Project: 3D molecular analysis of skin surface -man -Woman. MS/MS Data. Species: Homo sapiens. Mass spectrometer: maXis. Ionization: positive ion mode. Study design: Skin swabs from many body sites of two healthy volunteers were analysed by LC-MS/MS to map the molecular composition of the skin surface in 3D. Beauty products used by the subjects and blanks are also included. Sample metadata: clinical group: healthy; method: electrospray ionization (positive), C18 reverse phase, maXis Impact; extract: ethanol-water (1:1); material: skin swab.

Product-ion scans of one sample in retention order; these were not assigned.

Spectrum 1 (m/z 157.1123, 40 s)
Mz=98.063 intensity=80; Mz=109.855 intensity=89; Mz=114.090 intensity=84; Mz=116.980 intensity=73; Mz=125.006 intensity=77; Mz=137.113 intensity=79;
Mz=141.000 intensity=89; Mz=141.961 intensity=100; Mz=143.070 intensity=95; Mz=146.109 intensity=79

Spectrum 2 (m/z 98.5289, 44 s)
Mz=98.986 intensity=100

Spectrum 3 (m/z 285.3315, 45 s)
Mz=113.133 intensity=62; Mz=132.023 intensity=69; Mz=181.153 intensity=62; Mz=193.121 intensity=56; Mz=222.996 intensity=59; Mz=227.008 intensity=60;
Mz=247.241 intensity=100; Mz=257.244 intensity=56; Mz=271.227 intensity=55; Mz=283.109 intensity=55

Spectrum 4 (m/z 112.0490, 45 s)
Mz=89.506 intensity=100; Mz=100.012 intensity=77

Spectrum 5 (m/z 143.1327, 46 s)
Mz=95.050 intensity=76; Mz=102.090 intensity=45; Mz=107.084 intensity=82; Mz=125.094 intensity=100; Mz=127.070 intensity=51; Mz=141.049 intensity=65;
Mz=141.094 intensity=88; Mz=141.111 intensity=84

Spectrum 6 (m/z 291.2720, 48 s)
Mz=98.099 intensity=30; Mz=130.166 intensity=22; Mz=132.072 intensity=24; Mz=134.115 intensity=23; Mz=143.132 intensity=22; Mz=160.132 intensity=100;
Mz=161.138 intensity=21; Mz=165.126 intensity=22; Mz=204.032 intensity=28; Mz=249.973 intensity=28

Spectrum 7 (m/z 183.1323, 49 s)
Mz=120.108 intensity=38; Mz=125.108 intensity=37; Mz=132.871 intensity=41; Mz=141.959 intensity=100; Mz=144.985 intensity=40; Mz=145.004 intensity=44;
Mz=155.048 intensity=40; Mz=158.975 intensity=41; Mz=159.968 intensity=63; Mz=181.081 intensity=66

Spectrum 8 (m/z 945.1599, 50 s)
Mz=227.074 intensity=60; Mz=388.233 intensity=53; Mz=608.911 intensity=74; Mz=632.855 intensity=100; Mz=666.375 intensity=84; Mz=765.490 intensity=100;
Mz=781.814 intensity=56; Mz=801.979 intensity=71; Mz=820.919 intensity=61; Mz=863.082 intensity=56

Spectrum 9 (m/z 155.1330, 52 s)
Mz=112.858 intensity=78; Mz=115.021 intensity=74; Mz=143.852 intensity=60; Mz=146.054 intensity=100

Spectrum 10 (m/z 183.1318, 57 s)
Mz=89.027 intensity=58; Mz=107.086 intensity=56; Mz=108.131 intensity=70; Mz=137.025 intensity=83; Mz=140.018 intensity=65; Mz=141.961 intensity=91;
Mz=155.115 intensity=56; Mz=159.972 intensity=63; Mz=171.073 intensity=100; Mz=172.017 intensity=70

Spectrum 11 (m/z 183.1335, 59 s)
Mz=97.969 intensity=38; Mz=114.957 intensity=40; Mz=122.055 intensity=43; Mz=125.048 intensity=32; Mz=125.995 intensity=33; Mz=141.957 intensity=100;
Mz=159.053 intensity=49; Mz=163.010 intensity=45; Mz=165.090 intensity=32; Mz=181.064 intensity=39

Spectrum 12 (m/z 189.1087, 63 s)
Mz=103.054 intensity=59; Mz=115.055 intensity=56; Mz=117.074 intensity=52; Mz=118.066 intensity=88; Mz=141.953 intensity=54; Mz=143.078 intensity=64;
Mz=146.059 intensity=100; Mz=171.039 intensity=55; Mz=172.011 intensity=54; Mz=176.802 intensity=54

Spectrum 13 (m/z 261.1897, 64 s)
Mz=124.086 intensity=62; Mz=132.101 intensity=69; Mz=142.043 intensity=69; Mz=155.172 intensity=60; Mz=169.007 intensity=62; Mz=185.100 intensity=68;
Mz=193.110 intensity=100; Mz=198.106 intensity=56; Mz=211.050 intensity=56; Mz=242.033 intensity=60

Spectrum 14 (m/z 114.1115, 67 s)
Mz=113.106 intensity=30; Mz=114.056 intensity=51; Mz=114.091 intensity=100

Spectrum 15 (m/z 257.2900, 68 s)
Mz=136.032 intensity=55; Mz=146.123 intensity=46; Mz=147.003 intensity=37; Mz=165.065 intensity=60; Mz=169.085 intensity=49; Mz=195.112 intensity=38;
Mz=216.060 intensity=37; Mz=235.178 intensity=31; Mz=245.722 intensity=38; Mz=255.115 intensity=100

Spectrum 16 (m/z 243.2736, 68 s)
Mz=113.941 intensity=36; Mz=136.118 intensity=33; Mz=147.111 intensity=33; Mz=170.103 intensity=56; Mz=183.101 intensity=100; Mz=183.178 intensity=34;
Mz=184.097 intensity=27; Mz=188.091 intensity=34; Mz=189.184 intensity=30; Mz=198.114 intensity=37

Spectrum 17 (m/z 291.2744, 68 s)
Mz=102.088 intensity=39; Mz=136.074 intensity=43; Mz=142.119 intensity=100; Mz=147.080 intensity=46; Mz=176.170 intensity=39; Mz=179.069 intensity=45;
Mz=202.024 intensity=33; Mz=212.980 intensity=43; Mz=247.093 intensity=34; Mz=289.215 intensity=41

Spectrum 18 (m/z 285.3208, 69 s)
Mz=193.999 intensity=57; Mz=203.907 intensity=56; Mz=208.226 intensity=64; Mz=251.136 intensity=87; Mz=260.018 intensity=57; Mz=265.256 intensity=83;
Mz=266.253 intensity=59; Mz=267.227 intensity=56; Mz=273.098 intensity=88; Mz=283.149 intensity=100

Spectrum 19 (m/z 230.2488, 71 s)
Mz=105.069 intensity=43; Mz=124.115 intensity=39; Mz=139.038 intensity=42; Mz=145.928 intensity=35; Mz=161.968 intensity=47; Mz=183.110 intensity=100;
Mz=184.108 intensity=36; Mz=186.957 intensity=36; Mz=189.946 intensity=38; Mz=211.105 intensity=44

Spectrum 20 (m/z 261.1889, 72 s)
Mz=132.103 intensity=61; Mz=140.886 intensity=93; Mz=151.067 intensity=75; Mz=172.063 intensity=66; Mz=186.111 intensity=63; Mz=217.050 intensity=64;
Mz=220.095 intensity=73; Mz=243.052 intensity=75; Mz=244.115 intensity=100; Mz=245.064 intensity=58

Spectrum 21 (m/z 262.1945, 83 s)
Mz=130.046 intensity=48; Mz=132.103 intensity=100; Mz=133.105 intensity=43; Mz=187.096 intensity=53; Mz=191.064 intensity=44; Mz=203.966 intensity=51;
Mz=219.015 intensity=54; Mz=230.169 intensity=51; Mz=244.120 intensity=56; Mz=245.105 intensity=46

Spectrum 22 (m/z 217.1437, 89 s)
Mz=112.985 intensity=71; Mz=141.101 intensity=66; Mz=176.112 intensity=100; Mz=183.997 intensity=71; Mz=184.100 intensity=72; Mz=198.978 intensity=72;
Mz=199.130 intensity=77; Mz=200.993 intensity=69; Mz=201.100 intensity=68; Mz=215.256 intensity=75

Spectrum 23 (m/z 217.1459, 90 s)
Mz=128.983 intensity=76; Mz=141.091 intensity=91; Mz=142.996 intensity=88; Mz=159.098 intensity=100; Mz=169.017 intensity=83; Mz=174.986 intensity=86;
Mz=193.005 intensity=93; Mz=196.080 intensity=86; Mz=200.136 intensity=100; Mz=201.120 intensity=97

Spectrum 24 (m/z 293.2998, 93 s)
Mz=102.094 intensity=22; Mz=139.038 intensity=100; Mz=151.118 intensity=27; Mz=160.132 intensity=93; Mz=161.129 intensity=21; Mz=165.056 intensity=25;
Mz=183.099 intensity=23; Mz=250.978 intensity=26; Mz=273.038 intensity=31; Mz=291.233 intensity=23

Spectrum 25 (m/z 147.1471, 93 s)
Mz=89.938 intensity=41; Mz=111.106 intensity=45; Mz=117.055 intensity=35; Mz=120.108 intensity=100; Mz=124.112 intensity=33; Mz=128.947 intensity=40;
Mz=129.117 intensity=89; Mz=130.935 intensity=29; Mz=132.000 intensity=36; Mz=138.119 intensity=39

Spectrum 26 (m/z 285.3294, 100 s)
Mz=107.084 intensity=68; Mz=155.137 intensity=73; Mz=195.106 intensity=71; Mz=205.122 intensity=100; Mz=223.091 intensity=86; Mz=225.086 intensity=83;
Mz=226.231 intensity=75; Mz=226.920 intensity=73; Mz=241.820 intensity=93; Mz=283.153 intensity=81

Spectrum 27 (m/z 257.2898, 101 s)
Mz=123.079 intensity=81; Mz=124.086 intensity=75; Mz=163.109 intensity=76; Mz=181.155 intensity=54; Mz=204.137 intensity=63; Mz=219.169 intensity=76;
Mz=220.211 intensity=71; Mz=221.841 intensity=100; Mz=238.226 intensity=80; Mz=246.777 intensity=81

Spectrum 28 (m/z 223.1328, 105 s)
Mz=97.969 intensity=77; Mz=111.968 intensity=66; Mz=141.965 intensity=69; Mz=149.100 intensity=62; Mz=179.067 intensity=61; Mz=181.027 intensity=95;
Mz=183.100 intensity=62; Mz=185.025 intensity=100; Mz=186.020 intensity=74; Mz=207.099 intensity=75

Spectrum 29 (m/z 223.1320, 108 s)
Mz=142.963 intensity=65; Mz=160.967 intensity=48; Mz=162.112 intensity=52; Mz=164.095 intensity=100; Mz=167.101 intensity=45; Mz=189.031 intensity=70;
Mz=189.108 intensity=48; Mz=189.130 intensity=63; Mz=221.050 intensity=49; Mz=221.077 intensity=63

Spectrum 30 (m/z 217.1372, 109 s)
Mz=105.848 intensity=98; Mz=140.044 intensity=66; Mz=144.038 intensity=100; Mz=144.080 intensity=78; Mz=171.131 intensity=73; Mz=174.955 intensity=80;
Mz=181.083 intensity=93; Mz=188.075 intensity=88; Mz=202.146 intensity=93; Mz=203.087 intensity=69

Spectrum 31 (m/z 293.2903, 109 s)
Mz=118.994 intensity=63; Mz=120.087 intensity=62; Mz=139.038 intensity=87; Mz=160.130 intensity=87; Mz=161.136 intensity=80; Mz=188.069 intensity=51;
Mz=205.097 intensity=59; Mz=230.983 intensity=52; Mz=247.050 intensity=53; Mz=291.084 intensity=100

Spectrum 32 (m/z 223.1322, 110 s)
Mz=133.020 intensity=96; Mz=135.004 intensity=83; Mz=141.054 intensity=98; Mz=157.961 intensity=96; Mz=179.059 intensity=100; Mz=181.089 intensity=96;
Mz=182.974 intensity=92; Mz=183.063 intensity=94; Mz=191.037 intensity=87; Mz=205.105 intensity=92

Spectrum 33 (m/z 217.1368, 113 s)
Mz=99.041 intensity=36; Mz=106.094 intensity=45; Mz=128.991 intensity=28; Mz=144.079 intensity=100; Mz=155.061 intensity=48; Mz=165.098 intensity=38;
Mz=183.097 intensity=30; Mz=197.989 intensity=34; Mz=204.052 intensity=33; Mz=208.011 intensity=34

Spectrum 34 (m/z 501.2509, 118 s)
Mz=186.077 intensity=71; Mz=213.038 intensity=79; Mz=272.011 intensity=71; Mz=302.166 intensity=89; Mz=321.724 intensity=100; Mz=334.124 intensity=71;
Mz=346.969 intensity=86; Mz=406.039 intensity=95; Mz=448.102 intensity=75; Mz=486.200 intensity=77

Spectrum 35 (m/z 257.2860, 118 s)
Mz=111.079 intensity=84; Mz=113.963 intensity=88; Mz=131.054 intensity=94; Mz=145.105 intensity=86; Mz=158.986 intensity=82; Mz=165.083 intensity=80;
Mz=167.065 intensity=100; Mz=185.031 intensity=100; Mz=195.096 intensity=82; Mz=249.062 intensity=96

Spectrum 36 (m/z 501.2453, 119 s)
Mz=169.041 intensity=75; Mz=209.023 intensity=74; Mz=213.111 intensity=59; Mz=227.095 intensity=100; Mz=291.092 intensity=54; Mz=299.150 intensity=64;
Mz=301.067 intensity=71; Mz=307.248 intensity=56; Mz=323.221 intensity=66; Mz=429.156 intensity=54

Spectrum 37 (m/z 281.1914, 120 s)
Mz=146.998 intensity=62; Mz=154.012 intensity=60; Mz=171.144 intensity=69; Mz=207.037 intensity=60; Mz=221.076 intensity=69; Mz=223.090 intensity=100;
Mz=239.123 intensity=62; Mz=248.152 intensity=73; Mz=263.137 intensity=77; Mz=279.074 intensity=63

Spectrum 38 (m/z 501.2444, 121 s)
Mz=130.999 intensity=96; Mz=188.061 intensity=91; Mz=207.062 intensity=68; Mz=208.072 intensity=100; Mz=216.134 intensity=79; Mz=242.179 intensity=62;
Mz=302.681 intensity=68; Mz=430.076 intensity=70; Mz=485.980 intensity=87; Mz=499.653 intensity=71

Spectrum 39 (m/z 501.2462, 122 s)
Mz=88.076 intensity=78; Mz=122.099 intensity=59; Mz=137.065 intensity=63; Mz=155.051 intensity=85; Mz=202.073 intensity=54; Mz=261.162 intensity=63;
Mz=264.968 intensity=53; Mz=369.112 intensity=100; Mz=372.142 intensity=57; Mz=499.168 intensity=74

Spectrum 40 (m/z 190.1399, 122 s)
Mz=118.084 intensity=22; Mz=126.020 intensity=27; Mz=141.963 intensity=22; Mz=143.137 intensity=16; Mz=144.102 intensity=100; Mz=144.957 intensity=24;
Mz=149.969 intensity=37; Mz=167.972 intensity=21; Mz=170.119 intensity=22; Mz=172.092 intensity=48

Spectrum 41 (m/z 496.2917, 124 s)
Mz=115.051 intensity=39; Mz=153.051 intensity=62; Mz=154.066 intensity=34; Mz=185.078 intensity=100; Mz=227.081 intensity=40; Mz=281.099 intensity=88;
Mz=312.108 intensity=36; Mz=341.074 intensity=36; Mz=348.137 intensity=34; Mz=433.239 intensity=37

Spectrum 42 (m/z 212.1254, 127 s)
Mz=113.017 intensity=73; Mz=125.021 intensity=73; Mz=150.059 intensity=100; Mz=163.082 intensity=62; Mz=163.183 intensity=15; Mz=167.065 intensity=71;
Mz=177.110 intensity=80; Mz=186.123 intensity=93; Mz=195.116 intensity=51

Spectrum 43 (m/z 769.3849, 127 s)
Mz=265.029 intensity=46; Mz=291.084 intensity=100; Mz=325.098 intensity=44; Mz=347.147 intensity=43; Mz=353.153 intensity=45; Mz=367.042 intensity=41;
Mz=502.165 intensity=41; Mz=566.733 intensity=57; Mz=609.122 intensity=44; Mz=767.149 intensity=43

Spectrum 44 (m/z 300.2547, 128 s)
Mz=137.059 intensity=98; Mz=190.012 intensity=16; Mz=200.940 intensity=15; Mz=239.135 intensity=16; Mz=257.247 intensity=16; Mz=257.822 intensity=16;
Mz=259.060 intensity=26; Mz=268.067 intensity=19; Mz=283.174 intensity=100; Mz=284.183 intensity=28

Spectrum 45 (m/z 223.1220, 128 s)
Mz=137.058 intensity=83; Mz=157.084 intensity=55; Mz=168.964 intensity=77; Mz=179.070 intensity=72; Mz=195.046 intensity=100; Mz=197.057 intensity=58;
Mz=200.982 intensity=74; Mz=206.770 intensity=65; Mz=207.065 intensity=68; Mz=207.102 intensity=77

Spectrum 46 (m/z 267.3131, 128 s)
Mz=137.097 intensity=48; Mz=206.101 intensity=55; Mz=207.005 intensity=53; Mz=227.027 intensity=50; Mz=235.108 intensity=41; Mz=237.029 intensity=48;
Mz=243.047 intensity=50; Mz=251.120 intensity=47; Mz=265.097 intensity=41; Mz=265.146 intensity=100

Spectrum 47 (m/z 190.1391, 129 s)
Mz=83.926 intensity=52; Mz=118.085 intensity=45; Mz=118.104 intensity=58; Mz=135.117 intensity=40; Mz=144.101 intensity=100; Mz=161.976 intensity=40;
Mz=167.027 intensity=44; Mz=170.018 intensity=43; Mz=170.091 intensity=44; Mz=172.096 intensity=63

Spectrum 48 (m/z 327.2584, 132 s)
Mz=184.068 intensity=56; Mz=189.045 intensity=51; Mz=212.081 intensity=67; Mz=251.086 intensity=57; Mz=279.113 intensity=53; Mz=285.276 intensity=80;
Mz=290.101 intensity=61; Mz=325.156 intensity=100; Mz=325.206 intensity=53; Mz=325.306 intensity=60

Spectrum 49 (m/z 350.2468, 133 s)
Mz=185.077 intensity=100; Mz=188.121 intensity=48; Mz=219.058 intensity=42; Mz=238.068 intensity=38; Mz=251.032 intensity=41; Mz=267.103 intensity=41;
Mz=302.113 intensity=44; Mz=308.120 intensity=38; Mz=348.226 intensity=44; Mz=348.687 intensity=40

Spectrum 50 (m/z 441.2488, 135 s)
Mz=95.089 intensity=82; Mz=191.039 intensity=87; Mz=234.124 intensity=85; Mz=237.136 intensity=100; Mz=290.186 intensity=91; Mz=304.127 intensity=98;
Mz=325.989 intensity=93; Mz=330.163 intensity=87; Mz=368.111 intensity=83; Mz=379.131 intensity=87

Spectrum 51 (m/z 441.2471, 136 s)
Mz=95.025 intensity=80; Mz=209.040 intensity=83; Mz=246.100 intensity=86; Mz=296.122 intensity=80; Mz=354.123 intensity=100; Mz=372.192 intensity=81;
Mz=377.123 intensity=90; Mz=385.994 intensity=86; Mz=420.730 intensity=86; Mz=423.703 intensity=90

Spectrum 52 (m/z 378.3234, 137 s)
Mz=154.954 intensity=89; Mz=234.008 intensity=89; Mz=318.221 intensity=91; Mz=319.230 intensity=91; Mz=320.714 intensity=81; Mz=327.183 intensity=91;
Mz=333.120 intensity=98; Mz=333.302 intensity=82; Mz=345.137 intensity=100; Mz=375.694 intensity=88

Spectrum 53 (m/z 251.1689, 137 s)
Mz=93.047 intensity=65; Mz=162.090 intensity=77; Mz=166.097 intensity=83; Mz=183.035 intensity=86; Mz=193.058 intensity=69; Mz=197.136 intensity=83;
Mz=205.103 intensity=100; Mz=210.054 intensity=72; Mz=220.064 intensity=68; Mz=249.103 intensity=80

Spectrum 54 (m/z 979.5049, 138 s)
Mz=268.152 intensity=21; Mz=317.072 intensity=17; Mz=317.121 intensity=19; Mz=389.077 intensity=17; Mz=420.220 intensity=16; Mz=501.156 intensity=100;
Mz=502.158 intensity=43; Mz=532.209 intensity=21; Mz=561.096 intensity=16; Mz=975.776 intensity=19

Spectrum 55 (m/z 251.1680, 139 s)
Mz=122.062 intensity=76; Mz=135.031 intensity=82; Mz=142.989 intensity=85; Mz=148.074 intensity=73; Mz=188.045 intensity=82; Mz=207.082 intensity=100;
Mz=218.052 intensity=80; Mz=220.078 intensity=82; Mz=221.119 intensity=83; Mz=229.069 intensity=80

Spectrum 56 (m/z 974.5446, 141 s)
Mz=102.054 intensity=17; Mz=154.059 intensity=16; Mz=219.064 intensity=16; Mz=309.005 intensity=18; Mz=318.127 intensity=25; Mz=348.134 intensity=19;
Mz=353.112 intensity=15; Mz=501.158 intensity=100; Mz=502.160 intensity=27; Mz=509.123 intensity=16

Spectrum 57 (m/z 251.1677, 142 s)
Mz=111.012 intensity=75; Mz=130.999 intensity=83; Mz=175.962 intensity=83; Mz=206.024 intensity=74; Mz=223.121 intensity=72; Mz=229.075 intensity=85;
Mz=232.067 intensity=68; Mz=238.139 intensity=85; Mz=249.062 intensity=100; Mz=249.109 intensity=77

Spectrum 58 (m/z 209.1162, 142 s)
Mz=99.041 intensity=68; Mz=117.092 intensity=84; Mz=118.921 intensity=35; Mz=135.084 intensity=100; Mz=151.114 intensity=65; Mz=167.969 intensity=75;
Mz=169.124 intensity=65; Mz=176.110 intensity=72; Mz=191.081 intensity=63

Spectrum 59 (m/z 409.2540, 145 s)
Mz=132.103 intensity=78; Mz=140.992 intensity=88; Mz=172.064 intensity=75; Mz=173.091 intensity=88; Mz=250.918 intensity=75; Mz=272.135 intensity=82;
Mz=274.105 intensity=85; Mz=350.246 intensity=85; Mz=391.679 intensity=100; Mz=406.712 intensity=92

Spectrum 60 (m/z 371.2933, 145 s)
Mz=201.129 intensity=85; Mz=213.111 intensity=83; Mz=252.994 intensity=79; Mz=283.174 intensity=87; Mz=328.108 intensity=85; Mz=362.144 intensity=81;
Mz=369.123 intensity=83; Mz=369.190 intensity=100; Mz=369.228 intensity=79; Mz=369.257 intensity=87

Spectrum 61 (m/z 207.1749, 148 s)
Mz=95.089 intensity=82; Mz=150.100 intensity=100; Mz=159.119 intensity=81; Mz=164.940 intensity=69; Mz=167.037 intensity=85; Mz=169.104 intensity=71;
Mz=173.034 intensity=71; Mz=188.075 intensity=68; Mz=190.160 intensity=79; Mz=205.128 intensity=69

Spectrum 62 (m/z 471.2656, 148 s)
Mz=136.076 intensity=64; Mz=165.057 intensity=79; Mz=239.120 intensity=66; Mz=267.078 intensity=69; Mz=321.153 intensity=60; Mz=346.169 intensity=60;
Mz=355.652 intensity=80; Mz=366.124 intensity=59; Mz=468.917 intensity=77; Mz=469.249 intensity=100

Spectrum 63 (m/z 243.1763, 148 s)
Mz=95.087 intensity=31; Mz=132.105 intensity=55; Mz=149.134 intensity=31; Mz=192.108 intensity=30; Mz=197.130 intensity=83; Mz=199.130 intensity=30;
Mz=225.129 intensity=32; Mz=241.099 intensity=38; Mz=241.132 intensity=100; Mz=241.183 intensity=30

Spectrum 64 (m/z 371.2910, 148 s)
Mz=123.042 intensity=70; Mz=133.103 intensity=83; Mz=162.993 intensity=100; Mz=181.081 intensity=76; Mz=235.139 intensity=75; Mz=306.206 intensity=78;
Mz=323.224 intensity=84; Mz=326.086 intensity=83; Mz=327.107 intensity=71; Mz=327.662 intensity=89

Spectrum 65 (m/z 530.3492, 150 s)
Mz=185.090 intensity=77; Mz=198.126 intensity=82; Mz=238.099 intensity=100; Mz=298.121 intensity=75; Mz=327.168 intensity=86; Mz=359.955 intensity=77;
Mz=408.179 intensity=75; Mz=440.117 intensity=89; Mz=518.764 intensity=92; Mz=521.733 intensity=82

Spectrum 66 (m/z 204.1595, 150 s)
Mz=87.943 intensity=25; Mz=101.110 intensity=29; Mz=123.080 intensity=44; Mz=168.987 intensity=33; Mz=169.087 intensity=26; Mz=185.090 intensity=26;
Mz=186.952 intensity=24; Mz=187.097 intensity=100; Mz=193.075 intensity=23; Mz=194.063 intensity=27

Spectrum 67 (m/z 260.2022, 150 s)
Mz=97.035 intensity=96; Mz=121.061 intensity=79; Mz=163.110 intensity=73; Mz=185.109 intensity=71; Mz=225.155 intensity=100; Mz=228.085 intensity=84;
Mz=243.122 intensity=70; Mz=246.106 intensity=80; Mz=252.093 intensity=98; Mz=258.195 intensity=73

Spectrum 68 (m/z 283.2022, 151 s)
Mz=192.978 intensity=24; Mz=203.112 intensity=28; Mz=215.202 intensity=25; Mz=243.171 intensity=26; Mz=251.123 intensity=39; Mz=257.122 intensity=27;
Mz=263.124 intensity=25; Mz=265.084 intensity=25; Mz=265.137 intensity=35; Mz=281.132 intensity=100

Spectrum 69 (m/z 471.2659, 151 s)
Mz=131.051 intensity=64; Mz=175.113 intensity=64; Mz=195.082 intensity=63; Mz=269.143 intensity=58; Mz=283.155 intensity=58; Mz=323.664 intensity=57;
Mz=331.118 intensity=62; Mz=367.069 intensity=63; Mz=455.262 intensity=59; Mz=469.171 intensity=100

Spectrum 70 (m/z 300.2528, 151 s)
Mz=110.989 intensity=81; Mz=127.083 intensity=64; Mz=133.027 intensity=71; Mz=207.111 intensity=72; Mz=253.098 intensity=85; Mz=265.113 intensity=82;
Mz=267.064 intensity=69; Mz=281.152 intensity=68; Mz=281.238 intensity=100; Mz=285.123 intensity=76

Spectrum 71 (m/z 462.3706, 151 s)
Mz=120.087 intensity=45; Mz=220.113 intensity=47; Mz=279.133 intensity=66; Mz=279.170 intensity=43; Mz=394.220 intensity=50; Mz=408.046 intensity=42;
Mz=411.797 intensity=45; Mz=427.220 intensity=40; Mz=445.265 intensity=100; Mz=460.483 intensity=62

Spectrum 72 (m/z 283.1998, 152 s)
Mz=137.060 intensity=23; Mz=151.084 intensity=23; Mz=167.106 intensity=31; Mz=175.031 intensity=24; Mz=211.018 intensity=23; Mz=235.114 intensity=25;
Mz=238.016 intensity=29; Mz=265.146 intensity=92; Mz=281.133 intensity=100; Mz=281.228 intensity=30

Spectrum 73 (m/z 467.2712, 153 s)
Mz=115.087 intensity=100; Mz=139.033 intensity=49; Mz=213.111 intensity=54; Mz=281.140 intensity=75; Mz=283.972 intensity=55; Mz=373.964 intensity=47;
Mz=391.108 intensity=56; Mz=406.058 intensity=51; Mz=411.091 intensity=48; Mz=465.403 intensity=57

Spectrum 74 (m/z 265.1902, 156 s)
Mz=90.947 intensity=90; Mz=120.082 intensity=90; Mz=181.118 intensity=79; Mz=191.108 intensity=79; Mz=201.132 intensity=84; Mz=203.078 intensity=82;
Mz=205.128 intensity=100; Mz=222.108 intensity=89; Mz=249.115 intensity=80; Mz=263.117 intensity=95

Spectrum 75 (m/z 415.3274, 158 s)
Mz=133.085 intensity=100; Mz=134.089 intensity=32; Mz=177.108 intensity=32; Mz=247.125 intensity=35; Mz=265.160 intensity=53; Mz=268.162 intensity=33;
Mz=283.164 intensity=33; Mz=292.156 intensity=37; Mz=366.688 intensity=36; Mz=413.252 intensity=36

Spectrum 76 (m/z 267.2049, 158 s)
Mz=83.964 intensity=66; Mz=121.103 intensity=49; Mz=143.103 intensity=71; Mz=189.984 intensity=58; Mz=203.084 intensity=53; Mz=204.069 intensity=63;
Mz=233.114 intensity=61; Mz=255.078 intensity=57; Mz=265.098 intensity=59; Mz=265.140 intensity=100

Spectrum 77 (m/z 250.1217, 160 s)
Mz=87.095 intensity=82; Mz=100.088 intensity=73; Mz=115.072 intensity=77; Mz=128.991 intensity=98; Mz=141.134 intensity=100; Mz=191.100 intensity=73;
Mz=232.124 intensity=91; Mz=235.157 intensity=93; Mz=240.911 intensity=75; Mz=245.077 intensity=88

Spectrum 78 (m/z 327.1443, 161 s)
Mz=133.084 intensity=90; Mz=149.061 intensity=91; Mz=175.039 intensity=54; Mz=183.097 intensity=66; Mz=189.127 intensity=55; Mz=205.052 intensity=56;
Mz=207.157 intensity=62; Mz=285.283 intensity=85; Mz=311.227 intensity=56; Mz=325.166 intensity=100

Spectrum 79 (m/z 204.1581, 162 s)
Mz=114.910 intensity=11; Mz=115.102 intensity=14; Mz=118.944 intensity=15; Mz=132.099 intensity=12; Mz=133.103 intensity=10; Mz=144.124 intensity=13;
Mz=158.116 intensity=100; Mz=186.118 intensity=14; Mz=187.935 intensity=11; Mz=202.191 intensity=13

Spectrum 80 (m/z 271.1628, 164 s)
Mz=122.086 intensity=77; Mz=124.990 intensity=67; Mz=142.015 intensity=64; Mz=213.047 intensity=70; Mz=215.137 intensity=64; Mz=229.015 intensity=80;
Mz=229.216 intensity=100; Mz=250.112 intensity=67; Mz=255.138 intensity=74; Mz=269.158 intensity=76

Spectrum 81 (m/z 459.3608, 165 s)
Mz=133.084 intensity=100; Mz=177.110 intensity=82; Mz=221.142 intensity=48; Mz=237.080 intensity=35; Mz=245.002 intensity=40; Mz=414.673 intensity=33;
Mz=426.796 intensity=39; Mz=431.724 intensity=40; Mz=451.685 intensity=47; Mz=452.434 intensity=47

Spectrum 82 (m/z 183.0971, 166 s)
Mz=123.045 intensity=100; Mz=127.039 intensity=48; Mz=138.999 intensity=51; Mz=141.968 intensity=46; Mz=153.057 intensity=84; Mz=159.041 intensity=59;
Mz=159.966 intensity=48; Mz=167.111 intensity=46; Mz=181.049 intensity=73; Mz=183.094 intensity=72

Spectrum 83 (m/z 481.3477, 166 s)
Mz=207.036 intensity=69; Mz=213.099 intensity=69; Mz=235.099 intensity=70; Mz=239.119 intensity=70; Mz=239.729 intensity=62; Mz=307.111 intensity=97;
Mz=315.120 intensity=100; Mz=318.043 intensity=71; Mz=465.231 intensity=64; Mz=467.255 intensity=65

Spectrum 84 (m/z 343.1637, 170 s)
Mz=88.978 intensity=19; Mz=178.070 intensity=19; Mz=178.902 intensity=21; Mz=181.049 intensity=100; Mz=205.162 intensity=20; Mz=231.097 intensity=20;
Mz=287.126 intensity=20; Mz=320.097 intensity=19; Mz=325.090 intensity=20; Mz=341.190 intensity=19

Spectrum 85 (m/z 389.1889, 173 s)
Mz=146.104 intensity=81; Mz=152.140 intensity=100; Mz=201.098 intensity=87; Mz=203.138 intensity=87; Mz=227.159 intensity=79; Mz=268.073 intensity=82;
Mz=286.684 intensity=84; Mz=354.137 intensity=81; Mz=355.108 intensity=76; Mz=373.102 intensity=79

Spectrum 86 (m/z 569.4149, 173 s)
Mz=181.051 intensity=46; Mz=260.102 intensity=47; Mz=267.149 intensity=51; Mz=271.079 intensity=100; Mz=311.146 intensity=56; Mz=321.133 intensity=52;
Mz=323.139 intensity=49; Mz=328.221 intensity=43; Mz=477.306 intensity=50; Mz=517.699 intensity=46

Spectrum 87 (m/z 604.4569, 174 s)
Mz=156.063 intensity=78; Mz=201.132 intensity=78; Mz=306.101 intensity=78; Mz=307.161 intensity=80; Mz=345.121 intensity=75; Mz=455.097 intensity=100;
Mz=600.923 intensity=93; Mz=601.816 intensity=80; Mz=602.343 intensity=75; Mz=602.949 intensity=80

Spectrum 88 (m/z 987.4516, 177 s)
Mz=163.036 intensity=10; Mz=163.077 intensity=10; Mz=337.109 intensity=9; Mz=365.081 intensity=12; Mz=505.130 intensity=100; Mz=505.197 intensity=10;
Mz=506.135 intensity=38; Mz=538.239 intensity=9; Mz=733.102 intensity=11; Mz=863.153 intensity=10

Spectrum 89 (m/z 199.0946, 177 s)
Mz=97.027 intensity=64; Mz=105.074 intensity=39; Mz=115.983 intensity=38; Mz=124.975 intensity=35; Mz=140.049 intensity=56; Mz=141.052 intensity=33;
Mz=155.069 intensity=100; Mz=158.971 intensity=39; Mz=159.968 intensity=34; Mz=179.107 intensity=40

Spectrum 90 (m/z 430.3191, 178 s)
Mz=93.020 intensity=54; Mz=136.081 intensity=49; Mz=159.064 intensity=75; Mz=216.123 intensity=100; Mz=221.151 intensity=43; Mz=249.109 intensity=67;
Mz=284.159 intensity=41; Mz=298.224 intensity=47; Mz=315.061 intensity=51; Mz=424.730 intensity=52

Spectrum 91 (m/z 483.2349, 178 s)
Mz=150.061 intensity=20; Mz=151.033 intensity=22; Mz=181.049 intensity=100; Mz=231.064 intensity=26; Mz=249.070 intensity=20; Mz=323.095 intensity=20;
Mz=325.101 intensity=20; Mz=343.097 intensity=31; Mz=344.123 intensity=20; Mz=480.776 intensity=20

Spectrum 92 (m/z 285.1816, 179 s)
Mz=112.084 intensity=88; Mz=113.057 intensity=100; Mz=134.878 intensity=80; Mz=156.108 intensity=82; Mz=181.160 intensity=88; Mz=242.178 intensity=78;
Mz=243.124 intensity=80; Mz=244.986 intensity=80; Mz=255.179 intensity=82; Mz=285.183 intensity=78

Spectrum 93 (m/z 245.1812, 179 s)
Mz=94.076 intensity=63; Mz=125.097 intensity=63; Mz=151.060 intensity=79; Mz=151.110 intensity=79; Mz=154.048 intensity=69; Mz=155.127 intensity=76;
Mz=164.087 intensity=87; Mz=171.101 intensity=100; Mz=207.114 intensity=63; Mz=211.127 intensity=63

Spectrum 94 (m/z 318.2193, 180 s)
Mz=97.066 intensity=89; Mz=179.040 intensity=97; Mz=221.112 intensity=81; Mz=237.074 intensity=84; Mz=258.186 intensity=87; Mz=267.201 intensity=92;
Mz=271.168 intensity=79; Mz=297.146 intensity=83; Mz=307.179 intensity=87; Mz=307.673 intensity=100

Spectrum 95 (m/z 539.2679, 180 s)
Mz=123.046 intensity=22; Mz=137.055 intensity=21; Mz=140.048 intensity=19; Mz=181.046 intensity=100; Mz=197.079 intensity=21; Mz=207.096 intensity=18;
Mz=267.157 intensity=29; Mz=313.090 intensity=24; Mz=500.484 intensity=22; Mz=537.174 intensity=36

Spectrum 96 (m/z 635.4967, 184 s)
Mz=133.087 intensity=100; Mz=177.110 intensity=61; Mz=267.157 intensity=77; Mz=309.188 intensity=47; Mz=390.262 intensity=46; Mz=497.106 intensity=40;
Mz=522.346 intensity=41; Mz=547.340 intensity=41; Mz=562.703 intensity=44; Mz=591.355 intensity=51

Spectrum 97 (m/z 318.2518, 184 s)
Mz=111.070 intensity=45; Mz=133.086 intensity=99; Mz=133.109 intensity=44; Mz=155.102 intensity=82; Mz=177.111 intensity=100; Mz=221.138 intensity=80;
Mz=265.165 intensity=65; Mz=274.168 intensity=46; Mz=307.184 intensity=52; Mz=316.249 intensity=49

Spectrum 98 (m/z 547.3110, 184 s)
Mz=228.085 intensity=23; Mz=242.154 intensity=20; Mz=256.188 intensity=22; Mz=267.152 intensity=28; Mz=285.132 intensity=100; Mz=286.127 intensity=27;
Mz=338.217 intensity=20; Mz=415.658 intensity=22; Mz=532.813 intensity=25; Mz=545.748 intensity=20

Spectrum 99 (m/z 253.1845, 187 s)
Mz=95.048 intensity=78; Mz=122.081 intensity=100; Mz=123.084 intensity=80; Mz=163.150 intensity=77; Mz=188.085 intensity=83; Mz=211.935 intensity=77;
Mz=229.072 intensity=80; Mz=235.126 intensity=82; Mz=237.184 intensity=70; Mz=251.129 intensity=72

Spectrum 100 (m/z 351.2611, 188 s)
Mz=133.086 intensity=33; Mz=155.098 intensity=23; Mz=188.100 intensity=21; Mz=209.114 intensity=22; Mz=210.115 intensity=20; Mz=254.136 intensity=26;
Mz=310.088 intensity=100; Mz=311.088 intensity=20; Mz=340.704 intensity=20; Mz=349.094 intensity=15

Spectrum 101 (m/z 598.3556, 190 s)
Mz=127.038 intensity=28; Mz=129.104 intensity=34; Mz=167.069 intensity=42; Mz=175.155 intensity=28; Mz=205.081 intensity=35; Mz=265.106 intensity=100;
Mz=325.109 intensity=32; Mz=391.242 intensity=28; Mz=401.164 intensity=49; Mz=402.167 intensity=28

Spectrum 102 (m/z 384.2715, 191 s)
Mz=133.085 intensity=22; Mz=210.114 intensity=14; Mz=231.161 intensity=12; Mz=232.125 intensity=11; Mz=245.074 intensity=12; Mz=322.848 intensity=14;
Mz=373.211 intensity=100; Mz=373.716 intensity=33; Mz=381.693 intensity=18; Mz=381.730 intensity=20

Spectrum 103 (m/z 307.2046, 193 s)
Mz=139.110 intensity=17; Mz=152.042 intensity=21; Mz=163.081 intensity=18; Mz=264.116 intensity=18; Mz=268.090 intensity=28; Mz=273.065 intensity=22;
Mz=276.076 intensity=18; Mz=289.146 intensity=19; Mz=305.134 intensity=100; Mz=305.210 intensity=17

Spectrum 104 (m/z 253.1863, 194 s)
Mz=91.051 intensity=67; Mz=139.073 intensity=73; Mz=145.100 intensity=61; Mz=169.126 intensity=60; Mz=175.147 intensity=76; Mz=219.202 intensity=63;
Mz=233.144 intensity=71; Mz=235.108 intensity=70; Mz=235.131 intensity=100; Mz=237.230 intensity=61

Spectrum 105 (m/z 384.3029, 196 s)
Mz=133.084 intensity=100; Mz=155.094 intensity=69; Mz=177.109 intensity=72; Mz=199.122 intensity=62; Mz=209.088 intensity=40; Mz=221.138 intensity=69;
Mz=243.155 intensity=57; Mz=300.007 intensity=41; Mz=340.111 intensity=45; Mz=341.224 intensity=40

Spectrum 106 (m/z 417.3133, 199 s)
Mz=177.109 intensity=77; Mz=188.104 intensity=49; Mz=210.115 intensity=48; Mz=232.125 intensity=100; Mz=276.157 intensity=59; Mz=406.249 intensity=49;
Mz=406.749 intensity=57; Mz=407.742 intensity=48; Mz=414.757 intensity=83; Mz=415.261 intensity=90

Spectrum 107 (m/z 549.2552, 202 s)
Mz=136.064 intensity=86; Mz=433.287 intensity=81; Mz=434.506 intensity=83; Mz=457.748 intensity=78; Mz=458.229 intensity=100; Mz=475.823 intensity=81;
Mz=520.781 intensity=78; Mz=521.736 intensity=79; Mz=533.175 intensity=78; Mz=547.664 intensity=78

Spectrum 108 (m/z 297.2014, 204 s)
Mz=105.035 intensity=54; Mz=109.099 intensity=43; Mz=111.083 intensity=47; Mz=115.055 intensity=43; Mz=129.075 intensity=56; Mz=151.036 intensity=58;
Mz=157.094 intensity=53; Mz=159.081 intensity=45; Mz=225.095 intensity=44; Mz=279.140 intensity=100

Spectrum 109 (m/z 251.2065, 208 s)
Mz=93.070 intensity=57; Mz=108.085 intensity=55; Mz=125.939 intensity=55; Mz=190.137 intensity=47; Mz=209.129 intensity=56; Mz=215.861 intensity=50;
Mz=217.123 intensity=49; Mz=227.952 intensity=49; Mz=249.110 intensity=53; Mz=249.148 intensity=100

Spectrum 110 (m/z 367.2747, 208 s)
Mz=133.088 intensity=41; Mz=162.074 intensity=32; Mz=177.088 intensity=31; Mz=205.127 intensity=36; Mz=207.064 intensity=38; Mz=211.139 intensity=35;
Mz=251.122 intensity=38; Mz=309.166 intensity=100; Mz=309.217 intensity=33; Mz=365.189 intensity=63

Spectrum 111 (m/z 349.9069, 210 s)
Mz=140.964 intensity=37; Mz=175.084 intensity=39; Mz=183.097 intensity=36; Mz=188.104 intensity=39; Mz=189.770 intensity=36; Mz=235.089 intensity=59;
Mz=274.042 intensity=43; Mz=293.170 intensity=100; Mz=334.210 intensity=37; Mz=344.157 intensity=42

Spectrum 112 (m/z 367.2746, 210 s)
Mz=121.046 intensity=51; Mz=229.017 intensity=48; Mz=251.128 intensity=100; Mz=253.095 intensity=59; Mz=349.170 intensity=46; Mz=358.268 intensity=46;
Mz=364.229 intensity=50; Mz=365.146 intensity=52; Mz=365.177 intensity=71; Mz=365.198 intensity=81

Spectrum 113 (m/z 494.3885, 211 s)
Mz=111.072 intensity=38; Mz=133.084 intensity=100; Mz=177.111 intensity=78; Mz=239.140 intensity=40; Mz=243.148 intensity=63; Mz=265.159 intensity=77;
Mz=309.187 intensity=42; Mz=340.125 intensity=37; Mz=459.286 intensity=40; Mz=492.284 intensity=43

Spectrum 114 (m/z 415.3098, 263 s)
Mz=124.078 intensity=100; Mz=168.104 intensity=51; Mz=171.101 intensity=56; Mz=177.113 intensity=54; Mz=181.055 intensity=59; Mz=183.114 intensity=57;
Mz=188.097 intensity=51; Mz=221.140 intensity=61; Mz=227.130 intensity=75; Mz=235.790 intensity=63

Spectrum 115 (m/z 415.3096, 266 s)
Mz=107.087 intensity=49; Mz=109.069 intensity=27; Mz=125.098 intensity=31; Mz=146.088 intensity=24; Mz=171.102 intensity=51; Mz=191.071 intensity=22;
Mz=227.126 intensity=52; Mz=291.190 intensity=22; Mz=397.220 intensity=100; Mz=398.256 intensity=22

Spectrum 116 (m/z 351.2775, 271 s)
Mz=209.945 intensity=45; Mz=272.090 intensity=49; Mz=299.191 intensity=46; Mz=317.181 intensity=52; Mz=331.194 intensity=58; Mz=333.175 intensity=46;
Mz=333.291 intensity=52; Mz=341.141 intensity=51; Mz=349.199 intensity=100; Mz=349.245 intensity=51

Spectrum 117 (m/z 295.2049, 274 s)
Mz=114.055 intensity=59; Mz=128.060 intensity=67; Mz=160.132 intensity=100; Mz=161.132 intensity=71; Mz=186.094 intensity=63; Mz=221.149 intensity=59;
Mz=230.992 intensity=71; Mz=293.177 intensity=77; Mz=293.208 intensity=59; Mz=293.245 intensity=55

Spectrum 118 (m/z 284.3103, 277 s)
Mz=137.112 intensity=33; Mz=163.072 intensity=33; Mz=163.148 intensity=33; Mz=213.091 intensity=33; Mz=219.211 intensity=31; Mz=227.182 intensity=35;
Mz=250.150 intensity=31; Mz=260.118 intensity=40; Mz=266.243 intensity=100; Mz=282.151 intensity=34
